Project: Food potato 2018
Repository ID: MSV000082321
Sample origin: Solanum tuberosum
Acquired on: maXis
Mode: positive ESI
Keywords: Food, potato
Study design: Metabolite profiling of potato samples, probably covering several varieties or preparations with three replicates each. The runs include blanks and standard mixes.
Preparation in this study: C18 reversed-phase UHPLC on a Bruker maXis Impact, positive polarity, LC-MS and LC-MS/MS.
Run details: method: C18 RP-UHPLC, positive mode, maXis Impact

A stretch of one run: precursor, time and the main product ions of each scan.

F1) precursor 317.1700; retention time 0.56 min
m/z;Height
110.0598;25
135.0906;63
145.0757;22
149.1067;74
153.0553;25
161.1072;34
162.1111;22
163.1219;22
175.1230;32
177.1026;21
189.1027;39
191.1167;63
203.1178;60
207.0764;25
209.1274;52
217.1332;29
219.1107;19
221.1289;33
233.1272;44
235.1085;19
239.1392;56
245.1272;36
251.1372;20
263.1370;49
281.1485;38
299.1599;77
315.1909;33
317.1662;100

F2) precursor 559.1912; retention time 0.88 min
m/z;Height
146.0592;11
159.0910;3
188.0698;100
189.0731;13
205.0965;27
206.0989;3

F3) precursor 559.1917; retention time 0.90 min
m/z;Height
146.0595;11
159.0906;4
188.0698;100
189.0732;13
205.0962;27
206.0994;3

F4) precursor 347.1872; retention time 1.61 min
m/z;Height
84.0819;6
112.1086;8
123.0436;100
124.0445;10
129.1400;11
130.0490;7
142.0508;5
160.0721;5
161.1071;11
165.0542;14
175.0830;6
198.1135;7
203.0844;7
203.1208;6
214.1192;8
221.1289;9
222.1122;98
223.1109;11
229.0990;5
236.1242;7
257.0901;5
263.1280;5
289.1270;5
290.1473;18
293.1858;24
329.1525;5
331.1707;5
332.1680;8

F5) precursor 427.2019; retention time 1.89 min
m/z;Height
105.0697;5
121.0658;5
144.0787;5
145.0276;21
146.0605;4
149.0617;5
159.0799;4
161.0987;4
177.0533;100
178.0574;9
188.0710;3
193.0844;4
198.1125;3
201.1250;6
203.1052;7
211.1045;5
216.1212;3
229.1219;6
234.1152;4
247.1305;8
248.1266;5
265.1427;20
343.1662;13
344.1602;3
425.1549;4
425.1925;4
425.2245;4
427.2025;5

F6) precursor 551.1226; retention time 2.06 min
m/z;Height
135.0431;10
145.0277;7
163.0379;100
164.0409;12
178.0845;3
195.1120;21
213.0042;3
231.0167;5
237.0068;4
255.0150;4
273.0272;7
374.0745;4
387.0609;3
393.0461;7
405.0679;5
411.0604;15
429.0691;18

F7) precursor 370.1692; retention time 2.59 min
m/z;Height
85.0656;4
120.0804;13
135.0432;13
141.0156;3
145.0273;12
159.0999;15
163.0375;100
166.0867;8

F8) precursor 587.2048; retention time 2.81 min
m/z;Height
111.0420;9
133.0596;5
145.0663;4
147.0432;100
148.0456;10
169.0498;6
187.0795;4
194.0449;11
207.1002;10
211.0698;39
212.0573;4
213.0896;5
241.0809;5
259.0909;35
260.0752;10
271.0587;8
277.1025;5
278.0860;11
293.0985;48
294.1033;11
305.1317;5
427.1560;8
558.0124;6
567.2153;4
570.2412;6
584.2518;8
585.2161;9
585.2547;13

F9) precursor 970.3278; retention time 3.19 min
m/z;Height
147.0425;15
228.1002;4
293.0992;24
294.1035;4
336.1204;15
337.1233;4
354.1310;100
355.1342;21
356.1363;4
498.1723;9
516.1833;27
517.1854;7
808.2770;5
970.3286;21

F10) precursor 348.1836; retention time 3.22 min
m/z;Height
112.1108;6
123.0428;100
124.0466;8
129.1374;5
137.0580;4
165.0529;12
222.1104;71
223.1131;9
293.1830;24
294.1864;4

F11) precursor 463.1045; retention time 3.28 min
m/z;Height
131.0478;13
147.0420;6
163.0742;3
185.0119;4
253.0369;5
257.0337;3
271.0569;100
272.0605;16
295.0469;4
321.0600;7

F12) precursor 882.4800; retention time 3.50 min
m/z;Height
147.0423;11
271.0577;100
272.0616;9
293.0989;12
433.1104;18
725.2032;19
726.2042;5
880.4637;5
882.4785;25

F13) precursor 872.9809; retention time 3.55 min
m/z;Height
129.1006;50
130.1027;7
147.0438;26
147.0743;15
185.1617;21
200.1373;7
246.1425;17
271.0568;22
293.0995;16
301.0691;8
326.1634;7
358.1703;7
456.2736;14
502.2925;12
570.3196;18
571.3234;9
736.3912;11
749.9151;9
766.4066;15
766.8986;7
799.4453;18
799.9481;11
800.4526;8
863.9686;9
868.4949;9
869.4984;91
870.5025;28
872.9811;100

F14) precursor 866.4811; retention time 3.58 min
m/z;Height
110.0634;3
120.0804;3
147.0424;16
271.0564;14
293.0955;8
433.1162;5
863.3685;4
864.4669;100
866.4816;52

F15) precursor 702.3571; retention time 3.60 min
m/z;Height
129.1012;31
130.0488;17
147.0432;12
147.0741;53
183.1480;51
202.0806;16
211.1420;15
230.0748;63
231.0766;13
246.1425;21
271.0560;13
276.1654;14
282.1060;12
299.1355;16
316.1495;14
326.1680;100
327.1271;33
327.1694;18
363.2024;11
491.2577;14
502.2907;20
538.2190;11
555.2402;19
587.8210;41
588.3221;51
588.8239;15
590.3243;12
649.3622;12

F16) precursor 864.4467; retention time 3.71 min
m/z;Height
86.0958;12
110.0704;26
120.0783;13
147.0415;11
159.0896;18
185.1622;51
199.1043;16
209.1000;12
213.1581;85
214.1610;12
227.1005;49
271.0590;11
326.1685;26
326.2411;16
377.1523;26
385.2565;19
556.3163;16
563.2174;37
564.2207;10
671.3440;9
701.8275;100
702.3298;77
702.8318;37
758.3676;35
758.8750;29
759.3718;16
862.4535;38
864.4543;37

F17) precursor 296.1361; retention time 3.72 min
m/z;Height
148.0837;7
160.0850;16
207.0894;5
233.0913;7
248.1149;100
249.1185;24
250.1315;19
294.1234;24
296.1319;7

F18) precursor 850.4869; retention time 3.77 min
m/z;Height
110.0697;1
120.0794;2
130.0636;1
147.0440;1
159.0897;2
183.1453;1
221.1005;1
249.0944;1
271.0576;1
320.1302;1
324.1281;1
373.1792;1
377.1508;1
435.1585;1
448.1883;1
563.2169;2
850.4885;100

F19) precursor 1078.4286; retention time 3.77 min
m/z;Height
110.0701;17
159.0895;21
221.1013;61
249.0954;100
250.0972;18
271.0574;31
292.1378;10
320.1346;32
399.3205;14
429.2985;14
435.1587;100
436.1614;17
1037.6659;17
1037.9130;17
1038.1692;13
1038.4155;13
1038.6647;11
1057.4142;11
1057.6764;13
1064.6666;15
1064.9108;16
1065.1711;19
1065.4116;15
1065.6682;10
1069.1686;11
1069.6718;11
1074.4290;11
1078.4232;15

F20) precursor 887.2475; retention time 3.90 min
m/z;Height
271.0555;100
272.0587;17
433.1063;14
434.1122;4
725.1979;17
726.2023;7
884.4888;40
885.4910;19
887.2504;7

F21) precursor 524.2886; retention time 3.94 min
m/z;Height
71.0494;4
81.0676;3
85.0280;10
120.0789;3
127.0375;6
129.0554;9
145.0463;10
147.0608;10
163.0574;4
255.2085;4
383.3218;8
398.3359;100
399.3393;24
400.3460;6
453.7354;3

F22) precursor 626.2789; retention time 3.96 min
m/z;Height
85.0278;4
145.0471;3
159.1145;3
219.0152;4
255.2068;3
261.0235;4
279.0338;12
292.1650;4
321.0452;4
381.0653;4
383.0818;4
383.3233;10
384.3283;4
399.0752;6
401.0891;3
478.9812;4
527.1192;3
539.9971;3
541.0023;9
559.0139;3
622.0206;5
623.0226;100
624.0270;25
626.2771;9

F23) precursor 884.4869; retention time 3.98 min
m/z;Height
85.0279;1
114.0897;1
127.0361;1
129.0529;3
145.0474;1
147.0617;3
253.1915;4
254.1923;1
271.0552;16
271.2001;2
272.0573;2
383.3255;1
396.3206;1
397.3178;1
414.3303;2
415.3357;1
433.1055;3
725.1963;4
726.1970;1
738.4228;1
866.4755;1
867.4903;1
882.4730;1
884.4873;100

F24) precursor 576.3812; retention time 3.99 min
m/z;Height
86.0963;5
129.1017;4
147.0436;7
148.0435;5
173.1271;5
253.1905;13
271.0579;6
271.1995;11
398.3286;9
558.3715;10
559.3688;5
574.2563;5
576.3787;100

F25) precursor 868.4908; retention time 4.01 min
m/z;Height
866.4760;100
868.4871;28

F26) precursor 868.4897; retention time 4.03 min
m/z;Height
866.4742;6
868.4909;100

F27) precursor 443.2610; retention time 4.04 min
m/z;Height
85.0275;6
129.0522;4
398.3338;100
399.3370;31
400.3406;4

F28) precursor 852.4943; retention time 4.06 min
m/z;Height
850.4786;13
852.4952;100

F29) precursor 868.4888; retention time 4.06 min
m/z;Height
868.4891;100
868.8834;1

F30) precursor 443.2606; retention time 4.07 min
m/z;Height
85.0267;3
398.3336;100
399.3362;31
400.3404;4

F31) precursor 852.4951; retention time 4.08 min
m/z;Height
850.4796;1
852.4959;100

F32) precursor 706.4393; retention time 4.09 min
m/z;Height
217.1261;1
245.1212;1
362.1995;1
704.4248;4
706.4396;100

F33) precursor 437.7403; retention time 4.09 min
m/z;Height
85.0279;12
98.0934;3
111.0423;5
129.0529;11
147.0612;5
398.3325;100
399.3373;31
400.3406;6
437.7422;10

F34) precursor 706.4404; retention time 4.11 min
m/z;Height
70.0656;1
120.0798;1
129.0996;2
136.0712;1
193.0912;1
217.1297;1
362.2009;2
491.2601;1
703.3209;1
704.2578;1
704.4244;20
706.4397;100

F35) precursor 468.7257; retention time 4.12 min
m/z;Height
83.0493;10
85.0267;5
98.9785;9
111.0410;17
129.0505;5
152.9907;7
164.9898;8
191.0141;4
209.0166;12
219.0151;5
227.0256;13
237.0230;4
309.1732;6
317.6842;6
398.3335;100
399.3400;29

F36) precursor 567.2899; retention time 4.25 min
m/z;Height
70.0661;5
86.0953;5
103.0537;4
110.0687;27
120.0784;100
121.0807;12
129.0991;4
136.0733;28
166.0836;48
172.1061;4
186.1240;5
193.0933;24
209.1343;5
217.1302;16
235.1056;4
237.1286;11
245.1204;7
253.0896;7
254.1552;5
350.2109;8
368.1102;5
414.1794;5
474.2351;8
531.9291;6
532.2589;3
532.3087;4

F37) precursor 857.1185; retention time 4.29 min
m/z;Height
84.0805;4
86.0954;6
120.0789;13
129.0996;17
136.0717;3
201.1196;4
217.1295;8
218.1443;21
242.1790;5
245.1239;8
247.1376;3
316.1953;4
344.1882;11
373.1639;3
478.2962;6
491.2536;4
587.3150;3
744.3615;6
744.8625;6
745.3672;4
817.8989;5
821.4737;5
822.4811;4
852.4847;5
853.4991;100
854.5016;55
855.5051;20
857.1189;35

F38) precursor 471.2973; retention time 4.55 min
m/z;Height
81.0679;4
123.1146;34
124.1186;3
125.0937;4
145.0463;17
162.0734;27
184.1689;6
202.1028;60
203.1066;9
228.1203;4
284.1811;9
302.1915;10
324.2112;52
325.2144;14
331.1782;29
332.1815;4
371.2110;100
372.2144;25
424.3002;10
425.3040;4
471.2971;87

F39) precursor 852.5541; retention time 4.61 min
m/z;Height
86.0968;27
116.0689;100
120.0759;34
129.0957;31
136.0712;27
187.1422;36
217.1285;25
850.4740;58

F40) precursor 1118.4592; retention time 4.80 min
m/z;Height
70.0667;5
86.0950;22
116.0682;100
120.0784;12
129.0991;4
136.0725;24
143.1164;8
171.1079;4
177.0995;8
187.1400;18
215.1378;7
229.1489;37
237.1165;5
1044.6740;5
1097.4430;5
1104.9513;6
1105.1923;5
1105.4575;8
1105.7061;5
1113.4590;6
1113.6959;8
1113.9564;12
1114.1992;12
1114.4584;11
1114.7065;10
1114.9277;4
1115.2054;6
1118.4547;8

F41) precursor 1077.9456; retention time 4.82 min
m/z;Height
70.0648;5
86.0954;26
116.0686;100
117.0715;6
120.0784;16
136.0730;23
143.1151;9
187.1397;22
215.1350;7
229.1499;40
230.1535;5
237.1191;9
272.1546;4
1042.4369;4
1044.6757;4
1044.9274;5
1045.1812;4
1048.9287;9
1049.1794;9
1049.4292;12
1049.6803;12
1049.9277;9
1050.1804;6
1073.1963;4
1073.4448;7
1073.6984;6
1073.9467;6
1077.9456;96

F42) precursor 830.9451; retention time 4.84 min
m/z;Height
86.0959;9
87.0989;7
116.0680;49
120.0784;100
121.0809;7
129.0982;11
136.0741;32
143.1129;9
171.1087;5
173.1249;8
177.0983;100
178.0994;8
187.1432;9
205.0929;17
217.0736;7
221.1257;5
229.1486;20
234.1409;14
237.1197;41
238.1216;7
256.1370;5
261.1194;6
265.1110;10
286.0997;5
288.1319;7
306.1365;9
362.2296;6
423.1951;5

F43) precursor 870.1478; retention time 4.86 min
m/z;Height
86.0956;6
116.0673;11
120.0784;7
136.0705;6
177.0989;5
237.1234;6
868.4917;100
870.1448;5

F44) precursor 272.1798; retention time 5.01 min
m/z;Height
95.0852;4
107.0827;10
109.0615;3
109.1000;17
111.0783;9
123.0774;7
123.1146;10
125.0944;5
135.0759;6
135.1157;5
137.0926;19
138.0963;3
139.0722;20
149.1291;24
151.1082;5
151.1445;28
152.1494;5
153.0885;8
167.1395;25
177.1276;4
191.1417;8
193.1529;4
195.1346;100
196.1376;8
255.1552;10

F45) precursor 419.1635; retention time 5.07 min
m/z;Height
119.0468;100
120.0499;11
137.0571;7
265.0996;6
283.1107;13

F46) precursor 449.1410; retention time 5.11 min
m/z;Height
83.0477;8
151.0146;9
163.0123;6
239.0371;7
331.1270;6
337.0178;100
338.0241;11
393.0769;63
394.0777;9

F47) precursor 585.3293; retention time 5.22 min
m/z;Height
102.0899;3
115.0373;5
123.1144;15
159.0606;13
176.0880;6
202.1034;6
216.1183;100
217.1217;12
242.1365;7
324.2128;6
371.2087;10
585.3276;22

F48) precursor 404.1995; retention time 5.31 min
m/z;Height
83.0484;4
85.0271;4
91.0528;4
93.0690;16
105.0684;100
106.0721;8
111.0416;11
119.0470;28
121.0627;95
122.0660;7
129.0517;14
147.0627;9

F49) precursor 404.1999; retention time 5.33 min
m/z;Height
85.0274;4
91.0526;3
93.0687;19
105.0681;100
106.0719;8
111.0420;12
119.0472;14
121.0626;94
122.0660;9
129.0517;13
147.0615;6

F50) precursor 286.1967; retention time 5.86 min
m/z;Height
95.0871;11
109.0993;15
111.0784;8
123.0779;6
125.0903;9
133.0988;5
135.0801;12
137.0928;9
139.0723;25
149.1285;23
151.1111;6
151.1456;30
153.0882;10
167.1399;23
191.1396;13
193.1535;6
195.1352;100
196.1397;11

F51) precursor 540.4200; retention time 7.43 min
m/z;Height
102.0914;6
123.1146;13
283.2581;35
284.2611;6
340.3167;100
341.3186;26
342.3200;3
366.3342;4
540.4185;24

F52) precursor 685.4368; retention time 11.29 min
m/z;Height
496.2610;2
685.4346;100

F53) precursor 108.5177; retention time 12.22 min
m/z;Height
57.9373;88
88.0040;40
97.0089;100
99.9481;37
101.9495;46
102.9551;38
106.0152;43
